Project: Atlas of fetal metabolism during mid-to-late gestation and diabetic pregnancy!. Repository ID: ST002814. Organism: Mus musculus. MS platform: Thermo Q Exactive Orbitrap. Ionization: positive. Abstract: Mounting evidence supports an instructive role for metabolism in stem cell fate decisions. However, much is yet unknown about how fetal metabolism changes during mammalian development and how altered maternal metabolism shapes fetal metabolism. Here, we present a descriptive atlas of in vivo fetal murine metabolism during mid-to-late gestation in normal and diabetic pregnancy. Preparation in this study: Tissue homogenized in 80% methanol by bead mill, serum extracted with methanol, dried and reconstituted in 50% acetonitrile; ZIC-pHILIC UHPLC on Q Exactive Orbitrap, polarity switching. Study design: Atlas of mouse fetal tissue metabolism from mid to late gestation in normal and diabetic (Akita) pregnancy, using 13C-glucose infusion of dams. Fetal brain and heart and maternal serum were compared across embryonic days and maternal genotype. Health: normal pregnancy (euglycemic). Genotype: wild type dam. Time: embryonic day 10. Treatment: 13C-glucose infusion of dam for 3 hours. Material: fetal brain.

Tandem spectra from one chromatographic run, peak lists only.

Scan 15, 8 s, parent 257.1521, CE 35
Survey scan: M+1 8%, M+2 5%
212.095	100

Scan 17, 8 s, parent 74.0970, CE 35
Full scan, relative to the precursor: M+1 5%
74.061	2
74.097	100
74.112	2

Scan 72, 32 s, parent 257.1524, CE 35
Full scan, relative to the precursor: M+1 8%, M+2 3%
212.095	100

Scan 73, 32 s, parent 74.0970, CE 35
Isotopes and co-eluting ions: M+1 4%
62.985	1
74.097	100

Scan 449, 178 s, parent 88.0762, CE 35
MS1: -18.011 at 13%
52.631	11
58.161	11
62.225	12
68.205	11
68.871	11
72.082	100
77.506	12

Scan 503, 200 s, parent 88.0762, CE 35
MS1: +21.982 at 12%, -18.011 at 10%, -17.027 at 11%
69.874	13
72.081	100

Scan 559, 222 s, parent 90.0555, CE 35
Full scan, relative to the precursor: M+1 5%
60.426	12
72.082	100
90.056	23

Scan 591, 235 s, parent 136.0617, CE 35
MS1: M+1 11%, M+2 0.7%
119.035	1
136.062	100

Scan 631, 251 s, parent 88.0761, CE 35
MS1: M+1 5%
51.589	13
51.979	9
67.685	10
70.066	12
72.081	100
73.407	12

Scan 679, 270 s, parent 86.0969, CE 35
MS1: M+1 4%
57.034	5
69.071	10
75.994	4
86.097	100

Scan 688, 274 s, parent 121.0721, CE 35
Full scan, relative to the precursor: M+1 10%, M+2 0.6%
61.040	100

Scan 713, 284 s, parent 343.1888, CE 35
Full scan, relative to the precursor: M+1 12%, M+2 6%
212.095	100

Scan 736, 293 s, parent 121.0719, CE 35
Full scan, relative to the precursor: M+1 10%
75.082	9
82.014	13
100.025	78
118.035	100

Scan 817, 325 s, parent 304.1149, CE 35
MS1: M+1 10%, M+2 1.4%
86.061	19
104.071	100

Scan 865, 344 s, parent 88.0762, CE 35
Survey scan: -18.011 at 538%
70.066	9
72.081	100
78.785	10

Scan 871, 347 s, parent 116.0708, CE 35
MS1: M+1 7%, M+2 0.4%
70.066	100
116.071	44

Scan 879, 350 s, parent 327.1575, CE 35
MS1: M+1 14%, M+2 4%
212.095	100

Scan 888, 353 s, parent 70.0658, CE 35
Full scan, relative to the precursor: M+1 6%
68.050	1
70.066	100

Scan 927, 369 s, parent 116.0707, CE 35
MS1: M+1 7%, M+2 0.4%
70.066	100
116.071	47

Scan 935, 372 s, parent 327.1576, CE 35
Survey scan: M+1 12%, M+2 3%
212.095	100

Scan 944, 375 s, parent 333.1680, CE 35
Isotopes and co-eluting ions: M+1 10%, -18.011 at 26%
212.095	100

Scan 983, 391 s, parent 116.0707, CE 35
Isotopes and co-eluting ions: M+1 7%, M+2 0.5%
70.066	100
116.071	46

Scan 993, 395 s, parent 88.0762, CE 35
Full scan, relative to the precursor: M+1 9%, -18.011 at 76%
64.951	12
65.921	11
72.081	100
77.157	14

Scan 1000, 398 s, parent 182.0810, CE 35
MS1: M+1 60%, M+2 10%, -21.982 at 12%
86.027	27
86.097	84
111.057	44
119.989	57
125.001	100
137.998	60
150.077	33
154.050	57

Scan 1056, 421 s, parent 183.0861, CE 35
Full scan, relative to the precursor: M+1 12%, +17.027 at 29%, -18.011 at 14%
60.082	12
61.455	8
71.373	9
78.575	9
85.495	10
86.097	100
113.434	9
125.000	57
144.765	9

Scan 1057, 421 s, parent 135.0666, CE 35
60.160	75
82.236	84
83.920	93
105.701	100
106.657	87
107.748	91

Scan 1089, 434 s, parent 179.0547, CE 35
52.080	83
73.029	100
75.020	88

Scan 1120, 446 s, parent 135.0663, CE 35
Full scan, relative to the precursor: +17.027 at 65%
53.704	59
64.945	65
64.949	57
65.654	60
67.338	60
74.574	62
80.535	70
88.804	76
90.196	67
91.287	100

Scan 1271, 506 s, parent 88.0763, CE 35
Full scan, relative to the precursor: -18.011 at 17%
50.272	13
52.580	12
56.167	12
72.081	100
74.451	13
76.953	15

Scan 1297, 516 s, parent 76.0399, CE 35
58.066	40
59.402	20
66.817	26
71.736	22
76.040	100

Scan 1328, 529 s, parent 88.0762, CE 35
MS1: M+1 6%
72.081	100
73.065	29
76.006	20
79.904	15

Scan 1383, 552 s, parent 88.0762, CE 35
64.787	13
71.039	14
72.081	100
75.932	12

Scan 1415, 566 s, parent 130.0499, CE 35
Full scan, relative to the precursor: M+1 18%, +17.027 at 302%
86.061	65
86.093	18
86.097	100
90.056	86

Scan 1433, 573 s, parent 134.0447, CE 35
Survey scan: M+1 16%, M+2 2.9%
68.019	47
69.036	50
74.024	61
76.031	100
89.044	69
90.046	69
91.055	61

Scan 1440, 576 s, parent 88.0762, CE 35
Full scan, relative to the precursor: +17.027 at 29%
56.147	17
61.337	18
62.295	17
70.269	17
72.081	100

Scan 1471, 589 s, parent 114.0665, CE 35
96.081	7
114.066	100

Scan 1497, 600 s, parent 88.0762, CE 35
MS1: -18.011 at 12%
71.097	22
72.081	100
82.657	23

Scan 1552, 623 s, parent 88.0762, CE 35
56.629	21
72.081	100

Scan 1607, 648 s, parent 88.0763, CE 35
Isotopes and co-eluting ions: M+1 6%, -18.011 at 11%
63.290	20
66.785	19
72.082	100
83.760	19

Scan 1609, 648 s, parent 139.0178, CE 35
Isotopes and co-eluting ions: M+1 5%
56.966	100
97.992	11

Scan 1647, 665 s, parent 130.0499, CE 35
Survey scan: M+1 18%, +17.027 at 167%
50.741	27
64.220	27
71.325	32
82.060	29
86.052	51
86.097	100

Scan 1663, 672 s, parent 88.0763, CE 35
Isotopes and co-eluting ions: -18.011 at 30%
72.081	100

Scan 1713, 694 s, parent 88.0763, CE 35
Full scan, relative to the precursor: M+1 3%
57.200	18
62.464	18
72.082	100
74.667	19

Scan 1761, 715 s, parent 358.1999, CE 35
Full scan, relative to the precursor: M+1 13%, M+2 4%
212.095	100

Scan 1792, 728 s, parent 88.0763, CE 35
57.034	17
60.254	18
69.933	24
72.081	100
76.718	25

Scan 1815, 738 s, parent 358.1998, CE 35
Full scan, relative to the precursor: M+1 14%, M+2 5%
212.095	100

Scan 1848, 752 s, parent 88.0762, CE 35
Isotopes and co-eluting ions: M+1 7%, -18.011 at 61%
72.082	100

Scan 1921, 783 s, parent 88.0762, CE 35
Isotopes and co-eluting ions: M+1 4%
50.588	23
58.950	23
62.738	26
71.689	25
72.082	100
79.689	29

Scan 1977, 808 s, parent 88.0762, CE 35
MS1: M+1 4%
55.724	21
72.082	100
78.324	26

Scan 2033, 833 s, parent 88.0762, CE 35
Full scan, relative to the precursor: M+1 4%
56.868	21
56.940	17
60.341	20
61.719	18
70.132	20
72.082	100

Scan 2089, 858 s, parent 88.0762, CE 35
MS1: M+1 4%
51.188	19
64.247	20
64.960	22
68.212	23
72.082	100
79.996	21
80.506	21

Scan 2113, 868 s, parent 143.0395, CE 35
97.008	16
98.061	6
120.024	100

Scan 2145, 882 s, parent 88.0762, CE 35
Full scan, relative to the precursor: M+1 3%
55.087	15
55.906	14
58.434	17
59.750	14
65.774	18
66.364	18
70.707	16
72.082	100

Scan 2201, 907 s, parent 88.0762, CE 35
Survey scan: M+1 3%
60.064	18
72.081	100

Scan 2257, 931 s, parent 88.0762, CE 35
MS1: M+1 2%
54.063	17
62.024	20
72.082	100
79.374	24

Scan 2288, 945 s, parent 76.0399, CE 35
64.924	99
65.016	100

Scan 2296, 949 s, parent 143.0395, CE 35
97.008	15
120.024	100

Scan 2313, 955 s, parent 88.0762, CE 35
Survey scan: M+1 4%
53.735	18
65.483	24
71.487	18
72.081	100
73.085	19
75.236	20
77.992	19
80.814	21

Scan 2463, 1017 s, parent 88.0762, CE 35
53.509	12
57.742	12
72.081	100
78.912	13

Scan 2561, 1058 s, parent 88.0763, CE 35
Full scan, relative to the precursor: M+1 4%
50.599	14
57.521	13
62.730	12
71.546	14
72.081	100
73.085	17
81.088	13

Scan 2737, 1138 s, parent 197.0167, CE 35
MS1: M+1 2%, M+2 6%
150.976	11
174.001	86
174.985	100
192.012	10

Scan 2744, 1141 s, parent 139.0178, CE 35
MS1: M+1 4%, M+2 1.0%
56.966	100
97.992	14
116.002	13

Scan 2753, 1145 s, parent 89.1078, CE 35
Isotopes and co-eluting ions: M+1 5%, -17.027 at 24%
72.081	100

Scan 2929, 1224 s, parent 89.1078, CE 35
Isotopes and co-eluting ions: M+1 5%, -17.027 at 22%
72.081	100

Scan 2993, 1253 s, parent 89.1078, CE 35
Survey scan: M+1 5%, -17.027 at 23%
72.081	100

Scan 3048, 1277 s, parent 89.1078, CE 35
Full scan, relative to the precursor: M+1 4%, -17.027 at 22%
72.081	100

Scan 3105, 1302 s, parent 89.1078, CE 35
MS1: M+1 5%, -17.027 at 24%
72.081	100

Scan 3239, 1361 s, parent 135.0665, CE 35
51.748	86
74.746	86
95.288	93
126.867	93
130.078	100

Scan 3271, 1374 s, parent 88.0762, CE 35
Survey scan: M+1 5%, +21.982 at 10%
51.285	16
62.763	15
66.099	15
67.564	15
68.113	15
72.082	100
73.085	38
76.179	18

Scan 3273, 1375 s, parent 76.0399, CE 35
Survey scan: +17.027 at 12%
50.990	100

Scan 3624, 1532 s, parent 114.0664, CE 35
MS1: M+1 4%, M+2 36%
53.062	5
94.999	6
114.066	100

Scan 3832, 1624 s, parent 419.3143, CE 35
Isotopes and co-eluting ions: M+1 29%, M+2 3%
57.071	13
71.086	55
85.102	42
149.023	100
